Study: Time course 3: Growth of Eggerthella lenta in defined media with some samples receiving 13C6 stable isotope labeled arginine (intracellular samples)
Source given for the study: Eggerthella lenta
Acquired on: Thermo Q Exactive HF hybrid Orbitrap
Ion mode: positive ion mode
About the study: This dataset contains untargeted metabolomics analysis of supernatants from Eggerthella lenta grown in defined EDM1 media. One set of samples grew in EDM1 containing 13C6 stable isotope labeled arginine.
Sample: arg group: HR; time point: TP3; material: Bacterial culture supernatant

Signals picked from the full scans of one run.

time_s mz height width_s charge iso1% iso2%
132 218.1215 1.3e5 6 - - -
132 198.1961 9.0e4 6 - - -
132 197.1681 8.8e4 12 - - -
132 183.0311 7.8e4 17 - - -
132 330.8238 6.1e4 20 - - -
132 345.0364 5.5e4 7 - - -
132 272.9027 5.3e4 15 - - -
132 608.3849 5.1e4 5 - - -
133 214.0570 7.0e4 6 - - -
133 246.2426 4.7e4 4 - - -
134 99.9690 7.3e4 6 - - -
134 214.0295 2.2e5 5 - - -
134 213.9681 4.7e4 4 - - -
135 316.3210 1.5e5 5 - - -
135 144.9759 1.2e5 28 - - -
135 99.0137 1.1e5 10 - - -
135 124.0758 1.0e5 9 - - -
135 152.1071 7.4e4 7 - - -
135 218.1536 6.1e4 20 - - -
135 228.0082 6.0e4 54 - - -
135 432.8227 4.9e4 11 - - -
136 214.0485 9.2e4 6 - - -
136 99.0138 8.5e4 8 - - -
136 214.1310 6.7e4 8 - - -
136 407.8235 6.5e4 13 - - -
136 154.1228 5.7e4 28 - - -
137 87.0918 5.1e5 47 - - -
137 100.9321 3.0e5 54 - - -
137 289.2934 1.1e5 11 - - -
137 197.1675 1.0e5 3 - - -
137 196.2208 7.3e4 26 - - -
137 252.0454 5.4e4 42 - - -
137 119.9752 5.1e4 17 - - -
138 141.9525 2.7e5 21 - - -
138 141.9535 2.6e5 14 - - -
138 182.9757 2.4e5 14 - - -
138 182.9777 2.1e5 11 - - -
138 196.1556 9.8e4 16 - - -
138 141.9282 8.8e4 6 - - -
138 143.1543 5.8e4 38 - - -
138 320.8844 5.0e4 23 - - -
138 198.1946 9.0e4 18 - - -
138 196.1530 6.3e4 11 - - -
138 464.7229 5.0e4 32 - - -
138 218.0911 4.9e4 10 - - -
138 206.0668 4.9e4 41 - - -
139 332.3162 6.0e5 6 1 20 -
139 226.2167 2.3e5 97 - - -
139 430.3896 1.2e5 4 - - -
139 299.3061 6.6e4 13 - - -
139 177.9801 5.1e4 29 - - -
140 110.0201 6.0e5 55 - - -
140 182.9701 7.3e4 6 - - -
140 304.9020 4.5e4 12 - - -
141 140.9668 6.2e4 9 - - -
141 288.2900 6.6e5 9 - - -
141 353.9111 3.8e5 5 1 12 -
141 312.8843 2.3e5 5 - - -
141 113.0346 1.4e5 5 - - -
141 313.3214 8.7e4 5 - - -
141 196.2059 7.4e4 6 - - -
141 209.9460 5.6e4 6 - - -
141 358.3682 5.0e4 2 - - -
141 378.9064 5.0e4 3 - - -
142 330.8950 7.1e4 5 - - -
142 351.9158 6.2e4 4 - - -
143 316.2120 2.8e5 5 1 21 -
143 190.0896 2.1e5 17 - - -
143 182.1905 1.8e5 12 - - -
143 214.1259 6.8e4 4 - - -
143 273.2536 4.4e4 10 - - -
144 214.1122 2.0e5 15 - - -
144 371.3160 4.6e4 28 - - -
145 402.3581 3.8e5 4 1 21 -
145 230.2476 6.0e4 17 - - -
146 204.1052 2.0e5 18 - - -
146 309.8953 5.9e4 38 - - -
146 267.0431 5.9e4 6 - - -
146 75.0936 4.5e4 12 - - -
146 138.0915 2.8e5 8 - - -
146 155.1544 1.2e5 5 - - -
146 99.0137 8.2e4 4 - - -
146 182.9398 7.6e4 22 - - -
146 194.1181 5.8e4 101 - - -
146 234.1153 5.7e4 11 - - -
147 400.8221 5.5e4 34 - - -
147 270.3159 2.0e5 4 - - -
147 214.1156 1.4e5 15 - - -
147 214.0604 9.2e4 6 - - -
147 144.9757 8.8e4 10 - - -
147 196.1193 7.5e4 19 - - -
147 109.0225 5.4e4 20 - - -
148 99.0136 6.7e4 5 - - -
148 198.1741 5.8e4 6 - - -
148 183.0324 5.7e4 11 - - -
148 97.9720 4.5e4 6 - - -
149 272.2950 5.5e5 4 1 17 -
149 399.2468 6.6e4 6 - - -
149 379.2490 6.3e4 7 - - -
149 237.2324 5.4e4 26 - - -
149 77.0390 6.2e5 22 - - -
149 87.0918 5.7e5 7 - - -
149 96.9610 1.3e5 16 - - -
149 215.1052 1.2e5 11 - - -
149 140.9668 6.7e4 11 - - -
149 212.2014 5.9e4 4 - - -
150 88.0758 3.2e5 20 - - -
150 198.1769 2.9e5 34 - - -
150 141.9533 2.2e5 2 - - -
150 208.1808 1.5e5 92 - - -
150 285.2902 1.3e5 5 - - -
150 197.1677 1.2e5 22 - - -
150 196.1561 1.0e5 14 - - -
150 198.1961 9.6e4 18 - - -
150 141.9281 8.7e4 14 - - -
150 141.9691 7.8e4 13 - - -
150 183.0008 6.6e4 15 - - -
150 196.1871 6.1e4 31 - - -
150 184.2062 6.0e4 5 - - -
150 94.0653 5.5e4 37 - - -
150 271.2746 1.7e5 11 - - -
150 228.2320 5.0e4 26 - - -
151 214.0294 2.1e5 4 - - -
151 316.3212 2.0e5 4 1 21 -
151 246.2428 6.7e4 15 - - -
151 200.0745 5.0e4 23 - - -
151 142.0039 1.8e5 32 - - -
151 152.1071 7.1e4 21 - - -
152 214.1088 3.3e5 9 - - -
152 214.9773 9.2e4 5 - - -
152 213.2075 8.9e4 5 - - -
152 302.2693 5.9e4 13 - - -
152 213.9753 5.3e4 13 - - -
152 299.1006 5.0e4 7 - - -
152 146.9873 4.8e4 11 - - -
152 401.2621 4.5e4 8 - - -
153 99.9689 4.9e4 2 - - -
154 218.1536 6.1e4 17 - - -
154 260.1511 5.1e4 11 - - -
155 164.0741 7.4e4 4 - - -
155 144.9770 6.2e4 5 - - -
155 182.9777 1.6e5 4 - - -
155 183.9849 1.4e5 10 - - -
155 214.0601 8.8e4 11 - - -
155 197.1685 7.6e4 25 - - -
155 214.2121 4.4e4 5 - - -
156 87.0918 5.5e5 6 1 6 -
156 272.2950 4.6e5 4 - - -
156 214.1449 2.6e5 3 - - -
156 126.0915 1.3e5 9 - - -
156 385.3794 1.1e5 4 - - -
156 227.2197 5.1e4 9 - - -
156 196.2183 4.5e4 6 - - -
156 213.9676 4.4e4 7 - - -
157 301.2852 6.8e5 18 1 18 -
157 182.9758 1.9e5 13 - - -
157 196.1835 9.0e4 26 - - -
157 182.9978 7.8e4 6 - - -
158 288.2900 7.8e5 5 1 20 -
159 140.9667 5.3e4 10 - - -
159 99.0135 7.9e4 4 - - -
159 214.0521 7.1e4 18 - - -
159 126.1279 5.8e4 9 - - -
159 228.2322 5.7e4 23 - - -
159 184.5399 4.4e4 25 - - -
160 198.1952 7.1e4 4 - - -
160 348.3109 5.7e4 8 - - -
161 214.1458 2.8e5 3 - - -
161 158.9691 5.1e4 4 - - -
161 184.1336 5.1e4 32 - - -
161 416.3375 4.9e4 5 - - -
161 199.9963 4.7e4 5 - - -
162 178.9750 9.1e4 7 - - -
162 214.1261 4.9e4 8 - - -
162 274.1224 4.6e4 5 - - -
162 218.0911 4.5e4 27 - - -
162 160.9646 7.8e5 5 - - -
162 201.9913 7.5e5 5 1 5 -
162 292.9044 1.3e5 5 - - -
162 116.9746 7.4e4 6 - - -
162 99.9692 7.1e4 5 - - -
162 440.8355 6.9e4 5 - - -
162 110.5219 5.4e4 22 - - -
162 210.1850 4.5e4 19 - - -
163 438.8349 2.2e5 5 - - -
163 182.9949 1.9e5 52 - - -
163 333.9310 1.4e5 5 - - -
163 96.9610 1.1e5 6 - - -
163 214.0534 9.8e4 5 - - -
163 144.9756 9.3e4 34 - - -
163 335.9315 8.3e4 4 - - -
163 157.1702 7.8e4 13 - - -
163 214.1225 7.7e4 8 - - -
163 196.1525 7.3e4 4 - - -
163 196.2203 7.2e4 21 - - -
163 294.9050 6.8e4 5 - - -
163 194.9804 6.3e4 4 - - -
163 182.9696 5.6e4 10 - - -
163 183.0320 5.1e4 7 - - -
163 179.0642 4.7e4 56 - - -
